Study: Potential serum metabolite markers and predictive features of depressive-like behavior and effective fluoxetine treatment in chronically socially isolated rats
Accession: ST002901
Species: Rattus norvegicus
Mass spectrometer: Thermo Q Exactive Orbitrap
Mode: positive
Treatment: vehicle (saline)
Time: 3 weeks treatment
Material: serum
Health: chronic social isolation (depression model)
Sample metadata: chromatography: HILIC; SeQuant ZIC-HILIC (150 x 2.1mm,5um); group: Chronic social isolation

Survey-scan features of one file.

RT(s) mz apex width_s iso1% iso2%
466 102.1275 4.5e5 63 - -
466 123.0852 3.9e5 63 - -
466 256.1173 3.5e5 13 - -
466 114.0911 2.4e5 63 - -
466 171.1488 2.4e5 67 - -
466 69.0447 2.0e5 43 - -
466 195.1225 1.7e5 67 - -
466 158.1172 1.7e5 53 - -
466 264.1259 1.6e5 13 - -
466 390.3355 1.5e5 60 - -
466 110.5216 1.2e5 60 - -
466 330.2266 1.1e5 13 - -
466 152.0703 7.0e4 70 - -
466 60.0808 5.9e4 46 - -
466 96.0442 5.5e4 23 - -
466 555.3513 4.6e4 13 - -
466 134.0597 3.1e4 20 - -
470 85.0758 8.3e5 10 - -
470 181.1080 7.6e5 13 - -
470 200.1277 6.0e5 13 - -
470 141.1020 4.9e5 13 - -
470 492.3447 3.9e5 17 - -
470 361.2726 3.7e5 20 22 -
470 188.1277 2.4e5 16 - -
470 119.0895 9.6e4 33 - -
470 97.0759 6.1e4 63 - -
470 133.0316 4.5e4 27 - -
470 123.0803 4.0e4 46 - -
473 304.2110 1.3e6 10 - -
473 283.1102 7.8e5 13 - -
473 367.1488 7.6e5 13 21 -
473 263.0952 4.7e5 13 - -
473 584.3545 2.8e5 23 22 -
473 162.0547 2.5e5 17 - -
473 230.1379 8.4e4 10 - -
473 205.0169 7.7e4 103 - -
473 171.1377 7.0e4 63 - -
473 146.0809 6.5e4 50 - -
473 216.1227 6.0e4 103 - -
473 106.0524 6.0e4 174 - -
473 128.0815 3.8e4 26 - -
476 526.2916 1.2e6 13 - -
476 85.0281 1.0e6 13 - -
476 219.1361 9.4e5 10 - -
476 530.3231 8.5e5 13 31 -
476 186.0580 8.1e5 13 - -
476 144.1016 8.0e5 17 7 -
476 223.1070 7.8e5 10 - -
476 159.0648 4.8e5 10 - -
476 339.2884 2.4e5 17 - -
476 159.1124 2.1e5 10 - -
476 143.1177 1.7e5 17 - -
476 129.1384 8.4e4 27 - -
476 169.9769 7.0e4 20 - -
476 111.0551 6.9e4 63 - -
476 182.0089 5.0e4 46 - -
476 82.0651 3.8e4 30 - -
480 341.3039 9.9e5 17 23 -
480 506.3229 9.5e5 13 - -
480 528.3075 7.2e5 17 36 -
480 240.2314 6.8e5 13 - -
480 508.3389 6.1e5 13 - -
480 496.3383 5.4e5 13 - -
480 603.2918 4.8e5 13 - -
480 638.3286 3.8e5 17 36 -
480 504.3058 3.6e5 13 - -
480 621.3014 2.5e5 17 - -
480 510.3545 2.4e5 13 - -
480 267.1699 2.4e5 20 - -
480 196.0966 1.7e5 23 - -
480 218.1020 1.3e5 23 - -
480 256.2992 1.1e5 70 - -
480 157.1333 7.5e4 17 - -
480 82.0526 5.5e4 90 - -
480 524.2737 5.1e4 13 - -
480 124.0867 4.8e4 46 - -
480 124.0887 4.5e4 36 - -
480 133.0630 4.2e4 40 - -
480 93.0446 4.2e4 43 - -
480 239.1484 3.8e4 40 - -
483 601.3331 1.1e6 13 30 -
483 110.0198 1.1e6 30 - -
483 583.3226 1.1e6 10 - -
483 102.0660 1.1e6 46 - -
483 146.1172 1.0e6 10 - -
483 313.2727 9.9e5 17 - -
483 154.9899 4.0e5 57 - -
483 337.2728 3.8e5 17 - -
483 618.3597 3.2e5 10 - -
483 129.1043 2.6e5 27 - -
483 436.2812 2.3e5 17 - -
483 130.5331 1.6e5 46 - -
483 124.0391 1.5e5 73 - -
483 584.8567 1.4e5 23 - -
483 288.1796 1.3e5 13 - -
483 429.3715 1.3e5 46 - -
483 466.2922 1.2e5 13 - -
483 228.1952 1.1e5 63 - -
483 140.0104 1.0e5 40 - -
483 180.1016 1.0e5 83 - -
483 125.0707 9.4e4 53 - -
483 111.0201 8.8e4 73 - -
483 151.0962 8.1e4 67 - -
483 139.0863 6.7e4 13 - -
483 82.0416 6.6e4 90 - -
483 132.5310 6.4e4 63 - -
483 201.9907 4.9e4 23 - -
483 137.9871 4.8e4 60 - -
483 107.0602 3.8e4 53 - -
483 105.0445 3.6e4 53 - -
483 209.1382 3.5e4 23 - -
486 182.9848 1.4e6 67 - -
486 166.0859 1.4e6 37 - -
486 74.0963 9.7e5 17 - -
486 174.1258 3.4e5 13 - -
486 606.3682 2.9e5 13 45 -
486 155.1176 2.6e5 13 - -
486 139.9876 2.3e5 60 - -
486 110.0599 2.2e5 13 - -
486 500.2751 2.0e5 17 - -
486 196.0164 1.8e5 77 - -
486 181.9879 1.5e5 67 - -
486 181.0140 1.5e5 30 - -
486 100.1116 1.4e5 23 - -
486 162.0756 9.3e4 63 - -
486 141.9831 8.0e4 63 - -
486 157.0057 7.8e4 46 - -
486 109.0222 7.4e4 67 - -
486 124.0998 6.8e4 50 - -
490 856.5807 7.7e5 10 - -
490 197.1281 4.3e5 10 - -
493 792.5880 1.2e6 10 57 -
493 628.8817 1.2e5 40 - -
496 804.5520 5.8e5 17 - -
496 823.6417 1.5e5 20 - -
500 815.6310 8.9e5 13 - -
500 850.5919 4.6e5 14 - -
500 799.5993 4.0e5 20 - -
500 824.6505 4.0e5 13 - -
500 263.1386 2.3e5 17 - -
500 60.6969 1.9e5 20 - -
500 84.0601 1.8e5 17 - -
503 246.1230 1.4e6 10 - -
503 207.1123 9.8e5 10 - -
503 84.6195 6.1e5 10 - -
503 184.0722 3.9e5 17 - -
503 184.0645 1.8e5 17 - -
507 744.5879 1.3e6 13 50 -
507 748.5815 1.2e6 16 44 -
507 151.1437 1.1e6 13 - -
507 104.0942 6.2e5 10 - -
507 718.5719 5.9e5 13 - -
507 104.1161 2.7e5 20 - -
507 772.6174 2.0e5 13 72 -
507 83.0518 1.7e5 20 - -
507 776.6096 1.7e5 16 - -
510 60.0445 1.2e6 20 - -
510 104.0958 9.7e5 13 - -
510 104.1135 9.2e5 13 - -
510 104.1124 8.6e5 10 - -
510 522.2810 7.6e5 16 21 -
510 81.6173 6.6e5 13 - -
510 104.1186 6.6e5 16 - -
510 104.1349 6.2e5 13 - -
510 91.9501 4.0e5 20 - -
510 838.5559 3.6e5 16 - -
510 524.2973 3.6e5 26 37 -
510 526.3126 2.8e5 30 - -
510 84.0661 1.5e5 23 - -
510 132.0554 9.7e4 137 - -
513 814.5562 1.3e6 13 61 -
513 110.0198 9.2e5 40 - -
513 858.5818 9.0e5 20 63 -
513 144.1016 8.4e5 16 - -
513 544.2651 6.7e5 13 - -
513 842.5864 6.3e5 13 40 -
513 840.5710 5.6e5 13 47 -
513 154.9897 4.6e5 40 - -
513 224.0112 3.6e5 77 - -
513 796.5436 3.2e5 20 - -
513 145.0490 3.1e5 26 - -
513 209.0538 1.9e5 63 - -
513 184.9851 1.4e5 103 - -
513 181.9878 1.4e5 36 - -
513 180.9894 1.1e5 70 - -
516 132.0950 1.5e6 10 - -
516 207.0565 7.7e5 40 - -
516 132.0933 7.1e5 16 - -
516 856.5660 7.0e5 13 40 -
516 828.5347 5.9e5 10 44 -
516 165.1261 5.4e5 10 - -
516 204.1100 5.2e5 16 - -
516 854.5509 4.9e5 16 42 -
516 812.5423 3.3e5 16 - -
516 148.1328 2.8e5 16 - -
520 138.1153 1.5e6 10 - -
520 130.0971 1.2e6 10 - -
520 70.0650 3.0e5 13 - -
520 874.5757 2.8e5 16 63 -
520 872.5586 1.6e5 16 - -
523 166.0413 4.6e5 40 - -
523 846.5453 2.8e5 20 - -
523 143.1175 2.7e5 16 - -
523 102.1274 2.1e5 23 - -
523 342.3354 1.6e5 33 - -
523 672.4081 1.4e5 30 - -
523 122.0962 9.6e4 33 - -
523 85.0605 8.7e4 23 - -
526 118.0859 1.5e6 56 - -
526 134.1172 5.0e5 10 - -
526 140.0702 4.8e5 13 - -
526 229.1541 3.1e5 17 - -
526 69.0447 2.7e5 26 - -
526 179.0618 2.0e5 63 - -
526 130.5331 1.4e5 33 - -
526 83.0400 1.0e5 116 - -
530 147.1206 1.5e6 17 - -
530 69.0699 1.4e6 17 - -
530 173.1281 1.3e6 14 - -
530 827.6972 1.0e6 10 - -
530 148.0965 9.6e5 14 - -
530 80.0493 6.5e5 14 - -
530 160.1328 6.5e5 10 - -
530 82.0650 6.4e5 14 - -
530 273.0523 4.7e5 10 - -
530 197.0004 2.5e5 80 - -
530 114.0911 1.7e5 46 - -
530 83.0677 1.6e5 40 - -
533 783.6351 1.5e6 13 - -
533 759.6345 1.1e6 13 - -
533 829.7117 5.3e5 13 50 -
533 200.1275 2.0e5 17 - -
533 83.0706 1.1e5 53 - -
536 162.0758 1.3e5 26 - -
540 719.5664 3.0e5 20 - -
540 127.0121 1.2e5 27 - -
543 140.0104 2.9e5 16 - -
543 166.0262 1.7e5 20 - -
543 83.0684 1.6e5 29 - -
543 98.9839 1.3e5 26 - -
546 536.3703 1.3e6 13 - -
546 83.0568 9.1e5 16 - -
546 542.3229 8.2e5 26 31 -
546 131.0908 6.8e5 20 - -
546 223.1071 6.3e5 10 - -
546 124.9993 3.4e5 16 - -
550 130.5869 3.9e5 13 - -
550 133.0310 3.8e5 16 - -
550 502.3278 2.3e5 13 - -
550 104.1026 1.5e5 20 - -
550 124.9950 6.4e4 26 - -
553 508.3390 1.4e6 13 33 -
553 496.3883 1.3e6 16 - -
553 130.0841 6.2e5 26 - -
553 496.2796 4.9e5 13 - -
553 71.0720 1.6e5 16 - -
553 86.0930 1.1e5 20 - -
553 166.0607 8.8e4 13 - -
556 124.0831 1.6e6 16 - -
556 478.3273 9.3e5 10 - -
556 262.1642 8.1e5 16 - -
556 102.0547 6.4e5 13 - -
556 124.3339 4.6e5 16 - -
556 108.0679 4.6e5 102 - -
556 104.1033 2.6e5 13 - -
556 588.3638 2.0e5 13 - -
556 71.0711 1.7e5 16 - -
559 480.3083 5.2e5 13 - -
559 586.3488 5.1e5 16 - -
559 584.3331 4.1e5 13 55 -
559 139.9875 1.1e5 16 - -
563 146.1171 1.4e6 13 - -
563 204.1225 1.2e6 16 - -
563 60.0445 9.0e5 16 - -
563 141.1131 8.5e5 10 - -
563 264.0777 8.4e5 13 - -
563 90.0911 7.8e5 13 - -
563 86.0962 6.0e5 95 - -
563 131.0812 5.8e5 13 - -
563 538.3486 5.6e5 13 25 -
563 380.2547 5.4e5 26 21 -
563 195.1233 3.7e5 10 - -
563 245.1489 3.3e5 10 - -
563 540.3651 2.6e5 10 - -
563 127.0724 2.1e5 13 - -
563 229.1540 1.8e5 10 - -
563 382.2702 1.8e5 26 - -
563 202.1181 1.5e5 10 - -
563 704.5753 1.4e5 33 - -
563 91.9501 1.4e5 26 - -
563 802.6849 1.2e5 10 - -
563 342.3354 1.2e5 26 - -
563 131.1176 1.1e5 10 - -
563 378.2392 7.6e4 23 - -
563 131.5333 6.3e4 13 - -
563 788.6683 6.3e4 23 - -
563 139.0499 4.7e4 36 - -
566 468.3427 6.5e5 13 - -
566 480.3435 5.8e5 10 - -
566 157.0968 2.9e5 10 - -
566 184.9324 1.9e5 20 - -
566 558.3167 1.8e5 13 - -
566 534.3170 1.8e5 13 - -
566 279.1330 1.7e5 10 - -
566 445.2696 1.3e5 16 - -
566 83.0682 1.1e5 36 - -
566 225.9589 8.4e4 23 - -
569 72.0804 1.1e6 23 - -
569 266.0740 8.3e5 13 - -
569 144.0651 3.5e5 13 - -
569 454.3276 2.7e5 10 - -
569 132.0804 2.4e5 23 - -
569 510.3175 2.3e5 13 30 -
569 223.1069 2.0e5 16 - -
569 130.0648 1.1e5 39 - -
569 83.0709 6.0e4 33 - -
572 180.0861 1.2e6 13 - -
572 378.1591 1.1e6 16 - -
572 74.0599 4.8e5 13 - -
572 168.0649 4.3e5 13 - -
572 357.1055 4.1e5 13 - -
572 88.0503 4.1e5 13 - -
572 85.0281 3.7e5 13 - -
572 129.1019 3.4e5 20 - -
572 178.0857 3.3e5 13 - -
572 203.0518 2.8e5 20 - -
572 127.0385 2.5e5 16 - -
572 221.0912 1.6e5 16 - -
572 162.0756 1.2e5 33 - -
572 70.0649 1.1e5 36 - -
572 134.1171 1.0e5 16 - -
572 109.0281 7.9e4 20 - -
572 186.9295 7.5e4 26 - -
572 272.1339 6.2e4 29 - -
576 512.3331 1.1e6 20 26 -
576 576.3276 5.0e5 23 38 -
576 74.0962 4.7e5 39 - -
576 328.1378 2.8e5 23 22 -
576 117.1019 2.2e5 20 - -
576 142.0858 2.0e5 16 - -
576 310.1274 1.4e5 23 - -
576 527.0463 1.3e5 13 - -
576 600.3271 1.1e5 16 - -
576 230.1378 1.1e5 20 - -
576 146.0597 9.1e4 36 - -
576 258.1326 8.5e4 26 - -
576 125.0705 6.3e4 36 - -
576 110.0597 5.5e4 29 - -
579 96.0805 1.5e6 10 - -
579 276.1431 1.4e6 20 12 -
579 76.0755 1.3e6 13 - -
579 119.0831 1.2e6 10 - -
579 443.2596 1.1e6 13 - -
579 298.1485 1.1e6 13 - -
579 74.0234 7.7e5 10 - -
579 758.5663 7.0e5 16 49 -
579 80.0493 5.7e5 13 - -
579 249.0078 5.6e5 10 - -
579 123.0962 5.3e5 10 - -
579 159.1123 5.3e5 20 - -
579 810.5970 4.1e5 16 54 21
579 782.5654 3.0e5 23 50 -
579 111.0550 2.9e5 20 - -
579 786.5977 2.7e5 20 59 -
579 73.0777 2.6e5 10 - -
579 552.3279 2.2e5 13 - -
579 760.5819 2.2e5 16 45 -
579 814.6845 1.9e5 26 - -
579 817.7034 1.7e5 20 - -
579 574.3136 1.4e5 13 - -
579 784.5788 1.4e5 16 - -
579 146.0807 1.3e5 36 - -
579 806.5648 1.1e5 23 - -
579 129.0655 1.0e5 16 - -
579 829.7112 9.6e4 33 - -
579 126.0659 9.6e4 26 - -
579 811.6642 8.5e4 33 - -
579 190.1069 7.2e4 29 - -
579 172.0962 6.6e4 13 - -
579 280.1375 6.6e4 13 - -
579 195.0566 5.4e4 26 - -
579 85.0839 4.8e4 29 - -
582 83.0575 7.7e5 29 - -
582 277.0883 4.8e5 13 - -
582 592.3225 4.4e5 16 35 -
582 119.0925 1.9e5 16 - -
582 808.5811 1.3e5 26 34 -
582 318.1435 1.2e5 13 - -
582 134.0809 1.1e5 29 - -
582 233.1488 9.0e4 20 - -
582 125.1066 8.5e4 29 - -
582 79.0414 7.9e4 33 - -
582 233.0625 7.8e4 20 - -
582 129.1043 5.7e4 30 - -
586 315.1109 1.2e6 13 - -
586 136.0423 1.0e6 13 - -
586 141.1018 2.1e5 16 - -
592 159.1143 1.6e6 13 - -
592 180.0989 8.3e5 13 - -
592 98.0956 5.0e5 13 - -
